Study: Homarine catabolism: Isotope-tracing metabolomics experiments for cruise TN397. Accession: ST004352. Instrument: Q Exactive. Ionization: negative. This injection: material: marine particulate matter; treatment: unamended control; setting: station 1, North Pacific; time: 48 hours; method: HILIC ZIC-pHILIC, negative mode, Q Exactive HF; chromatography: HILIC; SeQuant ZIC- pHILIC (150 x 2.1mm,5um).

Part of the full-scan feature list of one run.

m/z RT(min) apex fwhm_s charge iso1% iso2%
173.046 21.89 1.7e5 19 - - -
117.020 21.89 1.4e5 17 - - -
184.062 21.89 1.2e5 7 - - -
174.067 21.89 1.0e5 52 - - -
214.081 21.89 9.3e4 7 - - -
143.035 21.89 8.1e4 20 - - -
200.057 21.89 6.9e4 11 - - -
204.089 21.89 6.9e4 18 - - -
199.062 21.89 5.8e4 31 - - -
190.062 21.89 5.4e4 12 - - -
80.024 21.89 5.3e4 10 - - -
127.014 21.89 4.1e4 9 - - -
158.071 21.92 6.3e4 28 - - -
108.044 21.92 5.9e4 76 - - -
155.035 21.92 5.7e4 5 - - -
147.056 21.92 4.1e4 25 - - -
61.017 22.02 4.6e5 15 - - -
214.080 22.03 8.3e4 7 - - -
66.017 22.05 5.4e4 27 - - -
153.066 22.05 4.9e4 12 - - -
61.036 22.06 1.0e5 22 - - -
61.998 22.06 8.9e4 17 - - -
61.009 22.08 1.5e5 26 - - -
156.942 22.08 5.0e4 43 - - -
96.019 22.10 6.0e4 51 - - -
97.028 22.10 4.1e4 13 - - -
119.035 22.13 5.4e4 15 - - -
155.035 22.13 4.4e4 22 - - -
168.077 22.13 4.3e4 11 - - -
122.071 22.13 4.0e4 12 - - -
176.082 22.14 4.5e4 17 - - -
164.939 22.14 4.2e4 18 - - -
160.051 22.17 1.7e5 20 - - -
133.040 22.17 1.5e5 26 - - -
141.030 22.17 5.2e4 19 - - -
91.031 22.17 4.6e4 16 - - -
199.062 22.17 4.6e4 25 - - -
164.046 22.19 1.6e5 50 - - -
150.030 22.19 1.4e5 35 - - -
127.014 22.19 5.5e4 33 - - -
92.026 22.19 4.7e4 11 - - -
283.264 22.20 5.0e4 21 - - -
61.017 22.22 4.1e5 5 - - -
61.027 22.22 8.4e4 21 - - -
136.014 22.24 3.8e4 7 - - -
102.019 22.25 4.3e4 40 - - -
61.001 22.27 2.6e5 10 - - -
61.027 22.27 9.6e4 24 - - -
205.159 22.27 3.9e4 29 - - -
207.953 22.27 3.9e4 18 - - -
214.081 22.28 6.9e4 13 - - -
228.070 22.28 5.4e4 37 - - -
144.019 22.28 4.8e4 11 - - -
249.970 22.28 4.7e4 21 - - -
208.950 22.30 5.5e4 50 - - -
272.924 22.30 4.0e4 14 - - -
65.997 22.31 3.2e5 12 - - -
111.019 22.31 2.9e5 60 - - -
76.003 22.31 2.1e5 20 - - -
144.056 22.31 1.9e5 22 - - -
110.043 22.31 1.7e5 9 - - -
177.077 22.31 1.7e5 31 - - -
187.062 22.31 1.6e5 20 - - -
135.030 22.31 1.2e5 8 - - -
137.046 22.31 1.1e5 10 - - -
151.050 22.31 9.6e4 28 - - -
61.037 22.31 8.1e4 10 - - -
203.093 22.31 8.0e4 33 - - -
97.003 22.31 7.2e4 7 - - -
165.041 22.31 5.1e4 116 - - -
149.035 22.31 4.9e4 26 - - -
207.088 22.31 4.6e4 16 - - -
203.057 22.31 3.9e4 11 - - -
215.009 22.31 3.9e4 22 - - -
107.024 22.33 4.5e5 12 - - -
124.051 22.33 4.3e5 57 - - -
121.051 22.33 4.3e5 44 - - -
121.040 22.33 3.9e5 45 - - -
150.066 22.33 3.3e5 39 - - -
159.067 22.33 3.0e5 41 - - -
162.066 22.33 2.5e5 35 - - -
138.066 22.33 2.4e5 35 - - -
137.035 22.33 2.4e5 11 - - -
116.024 22.33 2.3e5 17 - - -
119.024 22.33 2.3e5 35 - - -
149.046 22.33 2.2e5 15 - - -
189.078 22.33 2.1e5 23 - - -
89.013 22.33 2.0e5 25 - - -
166.061 22.33 1.6e5 37 - - -
186.078 22.33 1.6e5 11 - - -
139.050 22.33 1.5e5 53 - - -
146.071 22.33 1.3e5 29 - - -
177.041 22.33 7.1e4 13 - - -
85.040 22.33 6.8e4 78 - - -
107.037 22.33 6.7e4 42 - - -
162.078 22.33 6.4e4 37 - - -
200.057 22.33 6.0e4 45 - - -
118.004 22.33 5.6e4 31 - - -
89.980 22.33 5.1e4 13 - - -
141.066 22.33 5.0e4 42 - - -
147.055 22.33 4.9e4 33 - - -
232.084 22.33 4.6e4 7 - - -
225.089 22.33 4.5e4 25 - - -
93.020 22.33 4.4e4 24 - - -
219.088 22.33 4.1e4 6 - - -
112.050 22.33 4.1e4 7 - - -
109.003 22.33 3.9e4 20 - - -
108.019 22.34 3.8e5 28 - - -
161.046 22.34 1.7e5 25 - - -
178.062 22.34 9.4e4 25 - - -
210.078 22.34 5.1e4 22 - - -
220.084 22.34 4.9e4 9 - - -
182.056 22.34 4.4e4 8 - - -
241.084 22.34 4.0e4 8 - - -
109.941 22.36 5.4e4 59 - - -
168.041 22.36 5.2e4 16 - - -
92.013 22.36 4.4e4 20 - - -
222.930 22.38 4.9e4 51 - - -
243.100 22.38 4.1e4 12 - - -
192.077 22.39 4.9e4 9 - - -
80.024 22.39 4.8e4 51 - - -
174.940 22.39 4.2e4 7 - - -
87.044 22.41 3.4e5 207 - - -
61.009 22.41 2.0e5 4 - - -
199.170 22.41 4.0e4 7 - - -
158.016 22.44 3.9e4 40 - - -
214.080 22.45 7.7e4 7 - - -
164.082 22.45 6.6e4 19 - - -
156.041 22.45 6.1e4 14 - - -
204.089 22.45 5.9e4 16 - - -
174.078 22.45 5.7e4 14 - - -
101.023 22.47 2.1e5 226 - - -
61.009 22.47 1.6e5 11 - - -
115.006 22.47 6.2e4 44 - - -
263.912 22.47 4.3e4 5 - - -
147.067 22.51 2.1e5 40 - - -
146.035 22.51 1.5e5 23 - - -
138.030 22.51 1.5e5 28 - - -
135.055 22.51 1.4e5 45 - - -
191.057 22.51 1.1e5 14 - - -
154.061 22.51 9.9e4 17 - - -
126.030 22.51 9.4e4 24 - - -
93.045 22.51 5.9e4 66 - - -
123.030 22.51 5.9e4 32 - - -
124.014 22.51 4.4e4 12 - - -
112.039 22.53 1.0e5 39 - - -
180.077 22.53 6.0e4 24 - - -
218.068 22.53 5.2e4 6 - - -
125.071 22.53 5.0e4 34 - - -
89.980 22.53 5.0e4 34 - - -
169.051 22.53 4.9e4 31 - - -
135.038 22.53 4.8e4 10 - - -
84.019 22.56 1.9e5 23 - - -
98.035 22.56 1.4e5 8 - - -
104.024 22.56 1.3e5 33 - - -
205.073 22.56 8.7e4 14 - - -
82.960 22.56 6.9e4 27 - - -
115.029 22.56 6.2e4 24 - - -
190.062 22.56 5.6e4 18 - - -
217.073 22.56 5.3e4 9 - - -
112.051 22.56 5.2e4 13 - - -
91.031 22.56 5.1e4 15 - - -
112.003 22.56 5.0e4 18 - - -
176.082 22.56 4.5e4 9 - - -
113.023 22.56 4.2e4 45 - - -
226.073 22.56 3.9e4 16 - - -
164.065 22.56 3.9e4 6 - - -
61.001 22.61 3.1e5 6 - - -
92.049 22.61 1.7e5 188 - - -
115.014 22.61 8.6e4 30 - - -
191.093 22.61 7.1e4 30 - - -
200.094 22.61 7.0e4 51 - - -
159.030 22.61 6.6e4 42 - - -
119.035 22.61 6.6e4 10 - - -
119.048 22.61 4.9e4 12 - - -
225.089 22.61 3.8e4 7 - - -
61.017 22.62 4.5e5 6 - - -
211.912 22.62 5.3e4 6 - - -
61.969 22.62 5.2e4 11 - - -
199.062 22.62 4.7e4 23 - - -
99.055 22.64 5.3e4 26 - - -
107.037 22.65 6.6e4 7 - - -
61.009 22.67 1.4e5 6 - - -
61.027 22.67 7.2e4 15 - - -
256.946 22.67 4.4e4 32 - - -
92.959 22.69 6.0e4 19 - - -
61.009 22.72 1.4e5 7 - - -
63.999 22.72 8.2e4 57 - - -
143.070 22.72 3.9e4 10 - - -
98.035 22.75 1.7e5 10 - - -
94.003 22.75 1.2e5 5 - - -
122.024 22.75 5.5e4 27 - - -
68.024 22.75 5.2e4 23 - - -
102.019 22.75 5.1e4 11 - - -
181.072 22.75 4.1e4 21 - - -
76.990 22.76 3.9e5 9 - - -
182.056 22.76 4.7e4 23 - - -
174.940 22.76 4.6e4 52 - - -
167.057 22.76 4.4e4 7 - - -
142.040 22.79 6.1e4 13 - - -
